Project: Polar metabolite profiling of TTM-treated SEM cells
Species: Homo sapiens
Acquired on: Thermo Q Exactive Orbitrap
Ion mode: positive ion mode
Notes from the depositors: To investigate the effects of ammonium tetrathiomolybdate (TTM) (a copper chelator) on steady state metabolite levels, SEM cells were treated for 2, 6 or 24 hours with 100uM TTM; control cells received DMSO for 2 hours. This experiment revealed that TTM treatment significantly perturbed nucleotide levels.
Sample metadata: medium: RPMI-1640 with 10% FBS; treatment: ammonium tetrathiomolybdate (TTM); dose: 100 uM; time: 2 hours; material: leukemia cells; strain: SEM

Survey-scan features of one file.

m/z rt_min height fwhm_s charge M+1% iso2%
203.059 8.09 1.6e6 11 - - -
202.072 8.09 1.6e6 91 - - -
248.077 8.09 1.6e6 24 - - -
322.114 8.09 1.5e6 62 - - -
291.119 8.09 1.1e6 29 - - -
236.077 8.09 1.0e6 24 - - -
245.078 8.09 9.0e5 17 - - -
319.007 8.11 1.3e6 15 - - -
297.098 8.11 1.1e6 25 - - -
392.120 8.13 8.9e6 31 1 16 -
298.095 8.13 5.0e6 24 1 13 -
314.054 8.13 3.5e6 9 - - -
323.013 8.13 2.0e6 14 - - -
332.065 8.13 1.6e6 11 - - -
143.046 8.13 1.2e6 16 - - -
342.049 8.13 8.7e5 10 - - -
217.082 8.15 9.9e6 18 1 9 -
214.072 8.15 4.5e6 43 - - -
174.077 8.15 1.7e6 25 - - -
258.098 8.15 1.5e6 38 - - -
293.098 8.15 1.2e6 21 - - -
320.098 8.17 8.4e6 17 1 14 2
156.030 8.17 4.8e6 24 - - -
150.077 8.17 2.1e6 36 - - -
216.087 8.19 1.9e6 32 1 12 -
234.098 8.21 7.5e6 36 1 13 -
191.067 8.21 2.6e6 22 - - -
303.050 8.21 2.1e6 29 - - -
172.061 8.21 1.8e6 43 - - -
334.114 8.21 1.3e6 55 - - -
308.098 8.21 1.0e6 37 - - -
302.088 8.23 1.4e6 28 1 13 -
203.103 8.23 9.4e5 22 - - -
257.114 8.25 1.2e6 16 - - -
306.015 8.26 1.0e6 24 - - -
115.123 8.26 9.1e5 209 - - -
276.108 8.28 1.9e6 33 - - -
212.056 8.30 6.4e6 13 1 9 -
264.108 8.30 3.5e6 55 1 10 -
257.066 8.30 1.2e6 17 - - -
252.145 8.32 2.3e6 13 1 24 10
223.093 8.32 2.3e6 17 1 8 -
711.072 8.32 1.2e6 7 - - -
713.069 8.32 1.2e6 7 - - -
715.066 8.32 9.7e5 7 - - -
259.093 8.32 9.6e5 46 - - -
190.072 8.34 1.0e7 32 1 8 -
294.119 8.34 1.6e6 37 1 10 -
206.103 8.34 1.5e6 22 - - -
88.112 8.34 1.4e6 108 - - -
280.103 8.34 1.4e6 61 - - -
219.098 8.36 2.2e7 15 1 10 1
208.082 8.36 1.4e7 43 1 8 1
192.087 8.36 2.9e6 40 1 8 -
122.097 8.36 2.6e6 174 - - -
274.093 8.36 2.1e6 48 - - -
304.103 8.36 2.1e6 45 - - -
238.093 8.38 1.1e7 33 1 10 -
230.067 8.38 9.2e5 38 - - -
220.082 8.40 5.9e6 46 1 10 -
256.082 8.40 2.9e6 16 - - -
324.130 8.46 8.4e5 41 - - -
566.001 8.49 1.1e6 20 1 27 14
266.088 8.49 9.1e5 37 - - -
310.114 8.49 9.0e5 54 - - -
120.066 8.59 1.3e7 17 1 5 -
125.076 8.59 4.1e6 17 - - -
74.060 8.59 1.1e6 17 - - -
233.077 8.61 7.0e6 17 1 8 -
441.164 8.63 1.8e7 15 1 21 3
269.114 8.63 9.0e5 16 - - -
273.109 8.65 1.8e6 18 1 14 -
215.067 8.65 1.6e6 18 1 12 -
258.111 8.67 1.2e8 13 1 9 1
132.066 8.67 1.1e8 14 1 5 1
114.055 8.67 2.6e6 14 1 7 -
328.105 8.67 1.3e6 16 - - -
288.108 8.67 9.9e5 61 - - -
104.107 8.67 9.9e5 13 - - -
86.060 8.69 5.1e6 12 1 4 -
358.116 8.69 1.5e6 13 - - -
132.077 8.71 2.4e7 14 1 4 -
200.056 8.71 2.1e6 15 1 9 -
222.098 8.73 1.2e7 16 1 9 -
277.104 8.73 1.9e6 17 1 11 -
390.061 8.73 1.5e6 20 1 16 -
363.071 8.73 1.1e6 12 - - -
352.125 8.73 1.0e6 56 - - -
336.091 8.74 5.3e6 33 1 10 5
250.093 8.74 5.0e6 30 1 11 -
242.067 8.74 1.6e6 18 1 13 -
350.109 8.74 1.4e6 32 1 14 -
333.087 8.76 3.8e7 32 1 11 4
90.055 8.76 7.2e6 12 1 4 -
408.115 8.76 2.1e6 21 1 18 -
129.066 8.76 1.3e6 12 - - -
268.103 8.78 8.8e6 23 1 11 2
282.119 8.78 4.2e6 26 1 12 -
94.062 8.78 1.5e6 12 - - -
155.046 8.82 3.0e6 12 1 8 -
173.056 8.82 2.1e6 13 - - -
355.069 8.82 2.0e6 63 1 17 -
170.045 8.82 1.2e6 70 - - -
148.061 8.82 9.1e5 13 - - -
170.058 8.90 6.8e6 21 1 4 -
348.071 8.90 2.9e6 12 1 12 -
228.111 8.92 2.0e6 14 - - -
170.129 8.92 8.6e5 23 - - -
664.119 8.96 7.6e6 15 1 27 6
146.093 8.99 8.0e6 14 1 5 -
201.051 8.99 1.6e6 12 - - -
219.062 9.01 1.1e6 12 - - -
147.070 9.01 8.6e5 10 - - -
312.093 9.03 2.2e6 29 1 11 -
123.056 9.03 1.6e6 18 - - -
147.077 9.05 1.7e8 16 1 0 1
130.050 9.05 1.3e8 16 1 5 1
126.022 9.05 1.7e7 14 1 2 4
148.080 9.05 9.5e6 16 1 2 -
84.045 9.05 8.3e6 14 - - -
101.071 9.05 2.3e6 17 - - -
205.130 9.05 1.4e6 17 1 10 -
169.059 9.05 1.2e6 16 - - -
171.077 9.07 3.6e6 16 1 9 -
148.074 9.09 1.3e6 17 1 9 -
133.061 9.13 7.9e6 5 - - -
249.109 9.13 5.1e6 20 1 12 -
133.061 9.21 1.1e7 10 1 5 -
116.035 9.21 9.8e5 14 - - -
263.088 9.22 3.3e6 15 1 9 -
190.072 9.22 2.4e6 14 1 8 -
342.104 9.22 1.1e6 18 1 13 -
87.056 9.22 9.6e5 14 - - -
90.055 9.28 3.0e6 13 1 4 -
363.093 9.30 1.1e6 23 1 13 -
233.077 9.32 8.8e5 20 - - -
104.071 9.36 1.5e6 17 - - -
192.087 9.44 5.7e6 28 1 9 7
298.114 9.44 3.3e6 24 1 10 -
252.108 9.44 2.3e6 26 1 10 -
290.099 9.44 1.2e6 14 1 12 -
162.077 9.47 3.2e7 20 1 7 1
180.087 9.47 8.3e6 18 1 7 -
144.066 9.47 5.2e6 20 1 7 -
156.077 9.47 4.2e6 58 1 7 -
148.055 9.47 1.5e6 8 - - -
84.045 9.49 1.3e7 7 1 5 -
165.089 9.49 6.2e6 59 - - -
74.097 9.49 5.9e6 101 - - -
154.075 9.49 3.6e6 10 - - -
76.040 9.49 2.6e6 7 - - -
148.061 9.51 2.6e8 11 1 0 1
212.096 9.51 1.7e7 51 1 8 5
149.064 9.51 1.5e7 11 1 2 -
102.055 9.51 1.1e7 11 1 4 -
106.050 9.51 6.2e6 14 1 4 -
216.064 9.51 1.5e6 10 - - -
136.064 9.51 1.0e6 11 - - -
118.080 9.53 1.2e6 53 - - -
136.061 9.55 1.0e7 6 - - -
206.056 9.55 2.6e6 39 - - -
76.040 9.55 2.4e6 7 - - -
148.056 9.55 1.5e6 6 - - -
399.146 9.57 1.0e7 18 1 17 -
74.097 9.57 6.4e6 10 - - -
340.029 9.57 1.2e6 18 - - -
84.045 9.59 9.7e6 8 - - -
184.074 9.63 2.5e8 39 - - -
262.051 9.63 1.2e7 40 - - -
367.140 9.63 9.3e6 14 1 10 2
125.000 9.63 1.6e6 37 - - -
200.056 9.65 2.0e6 84 1 11 -
270.149 9.67 4.1e6 59 1 10 5
242.127 9.67 2.0e6 37 - - -
118.050 9.67 1.0e6 20 - - -
185.071 9.67 8.9e5 37 - - -
176.104 9.69 1.7e6 14 - - -
159.077 9.69 1.6e6 14 - - -
136.061 9.72 2.5e7 17 1 5 -
176.056 9.72 1.8e6 14 - - -
688.137 9.74 2.5e6 16 1 31 11
505.071 9.76 4.0e7 14 1 20 8
508.075 9.76 5.5e6 16 1 19 8
328.125 9.76 4.0e6 25 1 11 -
134.045 9.76 3.3e6 13 1 5 -
527.053 9.76 1.5e6 17 1 21 -
184.081 9.76 1.3e6 28 - - -
194.067 9.76 1.1e6 28 - - -
185.077 9.78 1.4e7 39 1 16 1
220.082 9.78 3.6e6 23 1 10 -
178.072 9.78 2.2e6 44 - - -
398.083 9.78 1.4e6 14 - - -
306.076 9.78 8.7e5 13 - - -
184.082 9.80 1.6e6 35 - - -
428.038 9.88 4.8e6 20 1 11 3
275.088 9.88 1.2e6 14 1 14 -
489.116 9.88 8.5e5 13 - - -
161.129 9.90 1.2e7 24 1 8 -
104.107 9.90 1.1e7 6 - - -
74.097 9.94 5.7e6 8 - - -
166.064 9.95 9.5e5 12 - - -
120.066 9.99 5.5e6 25 1 5 -
205.082 9.99 3.6e6 14 1 9 -
166.072 10.03 1.6e8 22 1 6 1
104.107 10.03 3.7e7 8 - - -
608.091 10.03 3.5e6 14 1 20 -
204.087 10.03 1.6e6 24 1 9 -
773.154 10.03 1.0e6 12 1 28 -
184.083 10.07 1.1e6 21 - - -
105.111 10.09 2.9e6 23 1 5 -
122.097 10.22 2.1e6 268 - - -
249.046 10.26 8.8e5 16 - - -
254.088 10.30 5.5e6 58 1 10 2
284.098 10.30 5.1e6 15 1 10 -
230.067 10.30 4.3e6 59 1 11 -
224.077 10.30 4.0e6 74 - - -
217.083 10.30 1.3e6 10 - - -
293.099 10.34 1.1e6 61 1 11 -
238.093 10.36 7.1e6 25 1 10 -
314.109 10.38 5.5e6 21 1 11 -
263.124 10.42 3.5e6 12 1 13 -
308.098 10.51 1.4e6 53 1 14 -
275.088 10.53 1.1e6 21 1 14 -
131.118 10.53 8.6e5 46 - - -
266.088 10.55 2.9e6 56 1 11 -
114.092 10.55 9.5e5 132 - - -
236.077 10.59 9.6e6 15 1 8 1
272.077 10.61 2.8e6 14 1 13 -
338.109 10.61 1.4e6 32 1 13 -
172.061 10.61 8.4e5 20 - - -
248.077 10.67 1.0e6 46 - - -
508.005 10.69 2.1e7 17 1 11 -
278.088 10.69 1.8e6 45 1 11 -
296.098 10.69 8.7e5 77 - - -
529.972 10.71 3.5e6 19 1 23 15
571.001 10.71 1.8e6 19 1 27 16
136.062 10.82 1.3e6 14 - - -
142.050 10.84 1.1e6 24 - - -
330.104 10.86 3.2e6 14 1 10 5
358.135 10.86 2.8e6 14 1 13 5
335.059 10.86 2.3e6 15 1 14 -
277.056 10.86 1.1e6 14 1 14 -
282.083 10.86 1.1e6 23 1 11 -
206.067 10.88 9.0e6 16 1 7 1
405.011 10.88 2.4e6 16 1 10 -
584.091 10.88 1.2e6 14 1 18 -
274.056 10.88 9.2e5 16 - - -
219.051 10.88 9.2e5 15 - - -
210.061 10.92 3.1e6 13 1 7 -
368.120 10.92 2.2e6 31 1 18 -
294.083 10.94 1.4e6 28 1 15 -
342.140 10.94 1.3e6 21 1 13 -
422.037 10.94 9.9e5 17 - - -
180.051 10.96 1.7e6 13 - - -
191.067 11.05 1.3e6 16 - - -
136.062 11.05 1.1e6 40 - - -
258.061 11.09 1.2e6 29 - - -
264.072 11.11 1.5e7 13 1 10 2
147.077 11.11 1.4e6 5 - - -
362.120 11.19 9.9e5 15 1 15 -
365.070 11.21 1.5e6 13 1 13 -
360.115 11.23 1.6e6 15 1 11 -
388.146 11.23 1.4e6 15 1 17 -
251.088 11.23 1.2e6 23 1 10 -
307.067 11.23 9.8e5 16 - - -
305.099 11.25 1.4e6 15 1 15 -
139.087 11.29 8.5e5 55 - - -
169.098 11.31 2.8e6 56 1 8 -
260.041 11.34 1.2e6 13 1 8 -
237.120 11.36 1.0e6 18 - - -
278.088 11.60 1.2e7 12 1 10 2
123.041 11.64 2.2e6 18 1 4 14
164.067 11.64 1.5e6 19 1 6 15
195.026 11.68 1.3e6 15 - - -
484.978 11.81 3.1e6 18 1 11 4
502.004 11.81 2.2e6 18 1 11 -
210.062 11.87 8.5e5 12 1 7 -
215.017 11.89 1.4e6 13 1 6 -
117.114 11.89 1.2e6 57 - - -
180.087 11.93 5.5e6 92 1 8 -
162.077 11.93 5.2e6 88 1 7 -
74.097 12.01 8.1e6 111 - - -
199.108 12.01 4.1e6 45 - - -
483.994 12.07 1.9e6 20 1 10 3
250.056 12.07 1.6e6 14 1 9 -
74.097 12.48 8.2e6 8 - - -
74.097 12.66 7.8e6 15 - - -
524.000 12.70 1.5e6 24 1 13 4
155.082 13.01 2.2e6 52 - - -
229.119 13.01 1.5e6 33 1 12 -
74.097 13.07 8.5e6 27 - - -
74.097 13.41 9.6e6 18 - - -
322.078 13.62 1.2e7 13 1 11 2
344.060 13.62 7.6e6 14 1 12 2
367.136 13.62 6.2e6 13 1 15 3
360.034 13.62 1.6e6 14 1 23 8
304.067 13.62 1.2e6 13 1 12 -
215.103 13.66 1.7e6 38 1 11 -
147.113 13.86 1.3e6 25 1 7 -
185.093 13.88 1.5e6 34 1 9 -
155.127 13.92 2.7e6 24 - - -
137.104 13.92 1.4e6 23 - - -
74.097 13.94 8.6e6 5 - - -
74.097 14.16 1.0e7 15 - - -
245.114 14.29 1.9e6 27 1 11 -
175.120 14.43 6.3e7 28 1 7 -
176.117 14.45 9.2e5 29 1 8 -
185.128 14.53 1.7e7 28 - - -
74.097 14.59 9.9e6 25 - - -
118.087 14.59 2.6e6 239 - - -
122.097 14.61 1.3e6 12 - - -
74.097 14.88 8.9e6 6 - - -
122.097 14.98 1.2e6 226 - - -
74.097 15.44 8.5e6 24 - - -
74.097 15.66 1.1e7 20 - - -
113.071 15.68 1.4e7 73 1 6 -
74.097 15.88 1.1e7 5 - - -
144.983 16.01 1.7e6 575 1 5 45
152.048 16.01 1.0e6 713 - - -
74.097 16.11 9.5e6 8 - - -
74.097 16.31 1.2e7 48 - - -
172.134 16.31 1.0e6 313 1 11 -
74.097 16.91 9.7e6 18 - - -
74.097 17.13 1.0e7 25 - - -
74.097 17.45 9.6e6 5 - - -
74.097 17.68 9.7e6 5 - - -
74.097 17.78 8.9e6 5 - - -
74.097 18.06 1.1e7 11 - - -
74.097 18.22 9.4e6 7 - - -
74.097 18.26 1.2e7 13 - - -
128.954 18.36 1.5e8 5 - - -
74.097 18.46 8.7e6 28 - - -
234.078 18.50 1.2e6 35 - - -
742.759 18.52 1.0e6 18 - - -
658.776 18.53 3.8e6 20 1 10 -
275.914 18.53 2.7e6 23 - - -
236.922 18.53 1.6e6 23 - - -
804.760 18.53 1.6e6 17 - - -
826.741 18.53 9.8e5 18 - - -
508.848 18.57 6.2e6 20 1 6 -
698.794 18.57 3.7e6 17 1 10 -
720.777 18.57 2.4e6 17 1 14 -
782.777 18.57 1.9e6 21 - - -
764.740 18.57 1.5e6 18 1 9 -
780.805 18.57 1.1e6 14 - - -
928.761 18.57 1.0e6 18 1 15 -
128.954 18.59 4.1e8 25 1 1 1
234.918 18.59 1.2e8 23 1 2 -
274.911 18.59 1.1e8 23 - - -
340.883 18.59 6.1e7 21 1 4 2
168.946 18.59 4.3e7 24 1 1 -
380.875 18.59 3.7e7 21 1 4 2
446.847 18.59 2.5e7 21 1 5 -
318.901 18.59 1.6e7 22 1 4 2
402.883 18.59 1.4e7 20 1 5 3
486.840 18.59 1.3e7 20 1 6 -
424.865 18.59 1.3e7 21 - - -
552.812 18.59 1.1e7 21 - - -
208.939 18.59 9.7e6 24 1 2 1
314.903 18.59 6.3e6 22 - - -
486.866 18.59 6.2e6 20 1 8 4
570.848 18.59 6.1e6 18 1 9 4
592.830 18.59 5.6e6 18 1 7 5
530.830 18.59 5.3e6 20 1 8 4
654.831 18.59 4.6e6 18 1 11 5
464.884 18.59 4.6e6 21 1 9 5
676.812 18.59 4.4e6 18 - - -
636.794 18.59 4.3e6 20 1 9 5
614.812 18.59 4.2e6 20 1 8 -
592.804 18.59 3.8e6 21 1 8 8
358.893 18.59 3.4e6 21 1 4 -
548.867 18.59 3.4e6 20 1 9 3
632.849 18.59 3.3e6 20 - - -
526.885 18.59 3.1e6 21 1 10 -
420.868 18.59 2.9e6 20 - - -
716.831 18.59 2.9e6 18 1 11 6
738.814 18.59 2.5e6 18 1 16 -
822.796 18.59 2.4e6 17 1 13 -
354.896 18.59 2.2e6 21 - - -
800.814 18.59 1.9e6 17 1 17 -
906.778 18.59 1.7e6 18 - - -
212.936 18.59 1.7e6 22 - - -
760.795 18.59 1.6e6 17 1 18 -
698.768 18.59 1.1e6 18 - - -
694.849 18.59 1.0e6 18 - - -
610.867 18.59 9.6e5 18 - - -
769.813 18.59 9.0e5 15 - - -
696.822 18.59 8.7e5 16 - - -
296.919 18.61 5.8e6 23 1 4 3
276.915 18.61 1.7e6 22 - - -
884.796 18.61 1.4e6 16 1 13 -
398.886 18.61 8.5e5 20 - - -
252.929 18.63 5.0e6 24 1 3 -
128.958 18.63 2.0e6 26 - - -
844.777 18.63 9.9e5 17 - - -
128.949 18.69 2.4e6 14 - - -
149.024 18.76 9.8e5 85 - - -
356.857 19.00 2.7e6 16 1 5 7
396.849 19.00 1.8e6 15 - - -
250.052 19.00 1.3e6 44 - - -
